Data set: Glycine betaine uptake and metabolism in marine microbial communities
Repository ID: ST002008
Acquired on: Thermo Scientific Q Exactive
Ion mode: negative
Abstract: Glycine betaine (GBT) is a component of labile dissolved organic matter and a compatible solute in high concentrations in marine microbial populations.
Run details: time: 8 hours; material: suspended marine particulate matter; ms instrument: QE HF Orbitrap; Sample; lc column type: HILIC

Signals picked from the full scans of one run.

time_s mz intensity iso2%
1117 117.0184 1.7e5 -
1117 294.9038 1.3e5 -
1117 129.0547 1.2e5 -
1118 224.9069 1.4e5 -
1119 61.0095 1.5e5 -
1119 201.0778 1.4e5 -
1119 109.9409 1.2e5 -
1119 339.8701 1.1e5 -
1121 60.9671 2.6e5 -
1121 173.1038 2.4e5 -
1121 84.0079 1.9e5 -
1121 249.9704 1.2e5 -
1122 65.9972 3.2e5 -
1122 146.0715 2.3e5 -
1122 214.0806 2.2e5 -
1122 96.0556 1.4e5 -
1122 89.0232 1.3e5 -
1122 134.0714 1.1e5 -
1122 168.9603 9.4e4 -
1125 244.9038 2.8e5 -
1125 256.9112 2.2e5 -
1125 286.8886 1.2e5 -
1127 90.0086 5.9e5 -
1127 157.0511 4.7e5 -
1127 162.0665 4.0e5 -
1127 202.0731 3.5e5 -
1127 172.0623 2.5e5 -
1127 173.0462 2.4e5 -
1127 146.0351 2.3e5 -
1127 93.0083 2.2e5 -
1127 133.0397 2.2e5 -
1127 346.8779 1.9e5 -
1127 228.0890 1.6e5 -
1127 184.0622 1.4e5 -
1127 203.0936 1.4e5 -
1127 193.0725 1.3e5 -
1127 200.0938 1.2e5 -
1127 108.0385 1.0e5 -
1128 255.9009 2.4e5 -
1128 285.8787 1.5e5 -
1128 322.8629 1.4e5 -
1128 289.8974 1.2e5 -
1128 171.1384 1.1e5 -
1129 135.9442 4.6e5 -
1129 96.9686 4.7e5 -
1129 61.0269 3.3e5 -
1130 97.0396 2.6e5 -
1130 80.9156 9.9e4 -
1131 108.0192 6.3e5 -
1131 82.0286 6.1e5 -
1131 175.0619 4.8e5 -
1131 82.0399 4.7e5 -
1131 150.0664 4.6e5 -
1131 124.0506 4.4e5 -
1131 107.0240 4.4e5 -
1131 95.0239 4.2e5 -
1131 123.0553 4.2e5 -
1131 110.0349 3.9e5 -
1131 111.0553 3.7e5 -
1131 149.0460 3.6e5 -
1131 107.0433 3.3e5 -
1131 125.0346 3.3e5 -
1131 121.0397 3.0e5 -
1131 189.0777 2.8e5 -
1131 161.0461 2.5e5 -
1131 177.0775 2.5e5 -
1131 160.0509 2.4e5 -
1131 111.0189 2.3e5 -
1131 166.0616 2.0e5 -
1131 140.0457 1.8e5 -
1131 173.0826 1.8e5 -
1131 113.0346 1.8e5 -
1131 164.0458 1.8e5 -
1131 94.0035 1.7e5 -
1131 138.0299 1.3e5 -
1131 339.9046 1.2e5 -
1132 159.0668 4.2e5 -
1132 186.0780 3.0e5 -
1132 198.0781 2.2e5 -
1132 112.9981 1.4e5 -
1133 72.0079 2.0e5 -
1133 350.8682 1.1e5 -
1134 297.8860 2.4e5 -
1134 280.8980 2.0e5 -
1135 129.0547 7.7e4 -
1136 61.0094 2.0e5 -
1136 294.9038 1.4e5 -
1136 129.0912 1.3e5 -
1137 135.9441 5.0e5 -
1138 90.0086 2.4e5 -
1138 152.0458 1.8e5 -
1138 92.0494 1.3e5 -
1139 118.0400 5.8e5 -
1139 146.0716 1.5e5 -
1139 133.0398 1.5e5 -
1139 109.9409 1.3e5 -
1139 138.0188 1.3e5 -
1140 60.9671 3.5e5 -
1141 166.0536 1.1e5 -
1142 238.9487 1.4e5 -
1142 211.9174 1.1e5 -
1145 61.0271 2.8e5 -
1145 286.8886 1.1e5 -
1147 286.9226 1.1e5 -
1148 227.9641 2.3e5 -
1148 289.8974 1.3e5 -
1148 98.9657 1.1e5 -
1148 210.0592 2.1e5 -
1148 249.9703 1.3e5 -
1148 277.8896 1.0e5 -
1149 184.9374 1.7e5 -
1150 346.8776 2.3e5 -
1150 388.8345 1.1e5 -
1151 227.9157 1.8e5 -
1151 339.9047 1.4e5 -
1152 312.9022 1.8e5 -
1153 60.9787 2.2e5 -
1154 341.8689 1.1e5 -
1154 314.8814 8.9e4 -
1155 350.8685 1.5e5 -
1155 200.0937 9.2e4 -
1156 60.9671 4.1e5 -
1156 198.0781 1.9e5 -
1156 285.8784 1.3e5 -
1157 110.0430 1.0e5 -
1158 226.0542 3.3e5 -
1159 82.0399 3.7e5 -
1159 149.0460 3.4e5 -
1159 177.0776 2.9e5 -
1159 92.0494 1.6e5 -
1159 110.0236 1.2e5 -
1159 134.0715 1.2e5 -
1159 100.0393 1.1e5 -
1160 105.0447 6.2e5 -
1160 157.0512 6.1e5 -
1160 95.0239 5.9e5 -
1160 175.0619 5.8e5 -
1160 159.0668 5.6e5 -
1160 82.0287 5.6e5 -
1160 150.0665 5.4e5 -
1160 107.0240 5.3e5 -
1160 123.0554 4.9e5 -
1160 133.0509 4.8e5 -
1160 110.0348 4.6e5 -
1160 162.0665 4.1e5 -
1160 186.0780 3.9e5 -
1160 138.0663 3.3e5 -
1160 93.0082 3.2e5 -
1160 144.0559 3.2e5 -
1160 160.0509 2.8e5 -
1160 96.0080 2.7e5 -
1160 97.0396 2.7e5 -
1160 111.0189 2.5e5 -
1160 190.0729 2.2e5 -
1160 152.0457 2.2e5 -
1160 161.0460 2.0e5 -
1160 113.0346 2.0e5 -
1160 139.0504 1.9e5 -
1160 201.0777 1.9e5 -
1160 140.0456 1.9e5 -
1160 179.0568 1.7e5 -
1160 164.0458 1.6e5 -
1160 96.0556 1.5e5 -
1160 84.0191 1.0e5 -
1161 277.8896 1.4e5 -
1161 199.1699 9.0e4 -
1162 166.0535 1.3e5 -
1164 308.8831 1.3e5 -
1166 118.0400 4.5e5 -
1166 141.0005 9.9e4 -
1167 60.9668 2.7e5 -
1167 129.0548 1.3e5 -
1168 109.9409 1.2e5 -
1168 61.0044 2.3e5 -
1168 112.9981 1.2e5 -
1169 171.1384 1.3e5 -
1170 198.0780 1.7e5 -
1170 334.8966 1.3e5 -
1170 428.8270 1.2e5 -
1171 285.8782 1.2e5 -
1172 131.0353 5.7e5 -
1172 90.0086 3.3e5 -
1172 190.0729 1.7e5 -
1172 216.0889 1.4e5 -
1173 105.0447 5.8e5 -
1173 130.0401 5.2e5 -
1173 166.0614 2.8e5 -
1173 60.9570 2.5e5 -
1173 146.0351 1.9e5 -
1173 160.0508 1.9e5 -
1173 184.9374 1.5e5 -
1173 203.0934 1.1e5 -
1174 166.0536 1.0e5 -
1175 211.9174 1.1e5 -
1175 100.0394 9.0e4 -
1176 118.0079 2.4e5 -
1177 144.9745 8.7e4 -
1178 388.8346 1.8e5 -
1179 322.8633 8.1e4 -
1180 105.9348 1.3e5 -
1180 296.8826 1.1e5 -
1180 101.0345 8.2e4 -
1182 227.9637 2.1e5 -
1182 280.8980 1.6e5 -
1183 157.0512 4.8e5 -
1184 172.0621 1.8e5 -
1184 88.0028 1.5e5 -
1184 113.0346 1.5e5 -
1184 201.0778 1.4e5 -
1184 216.0889 1.2e5 -
1185 124.0506 4.2e5 -
1185 175.0619 3.8e5 -
1185 125.0346 3.5e5 -
1185 65.9972 3.0e5 -
1185 161.0461 2.4e5 -
1185 198.0781 2.3e5 -
1185 191.0570 1.8e5 -
1185 160.0509 1.7e5 -
1185 150.0301 1.4e5 -
1185 140.0456 1.3e5 -
1185 214.9332 1.1e5 -
1185 120.0193 1.0e5 -
1186 147.0668 2.7e5 -
1186 133.0397 1.5e5 -
1186 322.8625 1.1e5 -
1187 361.8653 1.9e5 -
1187 196.9354 1.2e5 -
1188 61.0271 3.8e5 -
1188 61.9984 2.2e5 -
1189 117.0182 2.0e5 -
1189 100.0393 1.4e5 -
1189 123.0189 1.3e5 -
1189 94.0286 1.1e5 -
1190 235.9045 2.2e5 -
1191 66.0086 4.1e5 -
1191 166.0615 2.2e5 -
1191 161.0459 1.9e5 -
1191 67.0290 1.7e5 -
1192 305.8742 1.5e5 -
1193 308.8829 2.4e5 -
1193 146.0350 1.3e5 -
1194 187.0620 2.4e5 -
1194 202.0730 2.2e5 -
1194 116.0243 1.5e5 -
1194 69.0082 1.5e5 -
1194 174.0667 1.3e5 -
1195 312.9021 2.1e5 -
1196 131.0353 6.1e5 -
1196 118.0400 5.1e5 -
1196 60.9667 4.0e5 -
1198 255.9009 2.3e5 -
1198 112.9845 2.1e5 -
1198 87.0188 1.4e5 -
1199 165.0186 1.7e5 -
1199 129.0911 1.4e5 -
1199 200.9568 9.7e4 -
1200 350.8688 2.0e5 -
1200 100.0029 1.2e5 -
1200 157.0116 1.0e5 -
1200 102.0549 9.6e4 -
1202 300.8944 2.3e5 -
1202 76.9902 1.3e5 -
1203 160.0508 1.7e5 -
1203 88.0028 1.6e5 -
1203 112.9981 1.4e5 -
1204 97.0396 2.0e5 -
1204 330.8718 1.2e5 -
1205 133.0510 4.7e5 -
1205 107.0240 3.9e5 -
1205 66.0085 3.5e5 -
1205 189.0776 3.5e5 -
1205 144.0558 1.8e5 -
1205 69.0082 1.8e5 -
1205 61.0099 1.7e5 -
1205 184.0622 1.4e5 -
1206 72.9919 1.1e5 -
1206 288.8869 2.6e5 -
1206 138.0187 1.6e5 -
1206 110.0430 1.4e5 -
1206 88.0392 8.7e4 -
1207 61.0170 5.1e5 -
1207 328.8795 3.9e5 -
1207 60.9672 3.2e5 -
1207 173.0461 2.6e5 -
1207 92.0494 1.9e5 -
1207 216.0888 1.8e5 -
1207 286.9227 1.5e5 -
1207 150.0298 1.4e5 -
1207 120.0193 9.0e4 -
1208 60.9792 2.3e5 -
1208 61.9980 1.9e5 -
1208 418.8664 1.9e5 -
1208 94.0286 1.4e5 -
1208 84.0191 1.4e5 -
1208 196.9353 1.1e5 -
1209 60.8695 5.1e5 -
1209 352.8943 1.9e5 -
1209 98.9657 1.7e5 -
1209 606.7798 1.5e5 -
1209 113.0345 1.4e5 -
1210 111.0189 2.2e5 -
1210 65.9972 1.8e5 -
1210 100.0393 1.6e5 -
1210 139.0504 1.6e5 -
1210 123.0189 1.5e5 -
1210 447.8329 1.1e5 -
1211 110.0348 3.3e5 -
1211 120.9712 3.1e5 -
1211 161.0460 1.9e5 -
1211 553.7985 1.0e5 -
1212 90.0086 3.3e5 -
1212 164.0457 1.5e5 -
1212 267.9085 1.1e5 -
1212 330.8720 9.7e4 -
1213 227.9606 1.7e5 -
1214 341.8689 2.3e5 -
1215 122.9664 4.4e5 -
1215 301.3952 9.9e4 -
1216 394.8511 3.7e5 -
1216 333.8804 2.4e5 -
1216 500.8157 2.3e5 -
1216 434.8437 2.2e5 -
1217 467.8292 2.1e5 -
1218 361.8653 1.8e5 -
1218 166.0535 1.0e5 -
1219 60.9474 4.0e5 -
1219 61.0359 3.8e5 -
1219 459.8406 1.9e5 -
1219 258.9096 1.7e5 -
1219 89.0232 1.4e5 -
1219 85.0283 1.2e5 -
1220 116.0243 1.5e5 -
1221 134.0350 4.7e5 -
1221 227.9623 2.2e5 -
1221 216.0888 2.0e5 -
1221 173.0825 1.9e5 -
1221 386.8624 1.7e5 -
1221 138.0299 1.4e5 -
1221 133.0591 1.2e5 -
1222 61.0045 2.6e5 -
1222 60.9779 2.2e5 -
1224 414.8473 2.0e5 -
1224 129.0547 1.4e5 -
1224 92.0494 1.2e5 -
1225 447.8331 1.4e5 -
1226 353.8767 3.1e5 -
1226 609.7889 1.4e5 -
1227 67.0290 2.4e5 -
1227 61.9987 1.8e5 -
1227 105.9348 1.3e5 -
1228 130.0400 6.0e5 -
1228 82.0398 5.2e5 -
1228 123.0553 5.2e5 -
1228 175.0619 5.0e5 -
1228 159.0668 4.9e5 -
1228 121.0396 4.8e5 -
1228 125.0346 4.6e5 -
1228 65.9972 4.6e5 -
1228 124.0506 4.5e5 -
1228 69.0082 3.6e5 -
1228 146.0350 2.7e5 -
1228 190.0729 2.4e5 -
1228 166.0615 2.4e5 -
1228 173.0461 2.2e5 -
1228 139.0503 1.8e5 -
1228 227.9603 1.8e5 -
1228 134.0714 1.8e5 -
1228 138.0187 1.8e5 -
1228 140.0456 1.8e5 -
1228 165.0774 1.6e5 -
1228 205.0727 1.5e5 -
1228 135.0554 1.5e5 -
1228 523.8198 1.4e5 -
1228 100.0029 1.4e5 -
1229 165.0186 1.3e5 -
1230 99.0188 3.2e5 -
1230 515.8317 1.5e5 -
1230 94.0287 1.5e5 -
1230 127.0502 1.4e5 -
1230 98.9656 1.4e5 -
1230 361.8653 1.2e5 -
1231 450.8418 3.3e5 -
1231 174.0666 1.5e5 -
1232 439.8448 1.9e5 -
1233 84.0079 1.5e5 -
1233 470.8375 1.5e5 -
1234 187.0619 2.8e5 -
1234 512.8229 2.1e5 -
1234 227.9661 1.3e5 -
1235 311.8918 4.1e5 -
1235 556.8060 2.1e5 -
1235 214.0805 1.6e5 -
1235 137.9395 1.4e5 -
1236 250.9206 2.0e5 -
1236 146.0715 1.6e5 -
1236 108.0385 1.4e5 -
1236 105.9348 1.2e5 -
1236 110.0236 1.2e5 -
1237 344.8775 4.5e5 -
1237 503.8242 2.6e5 -
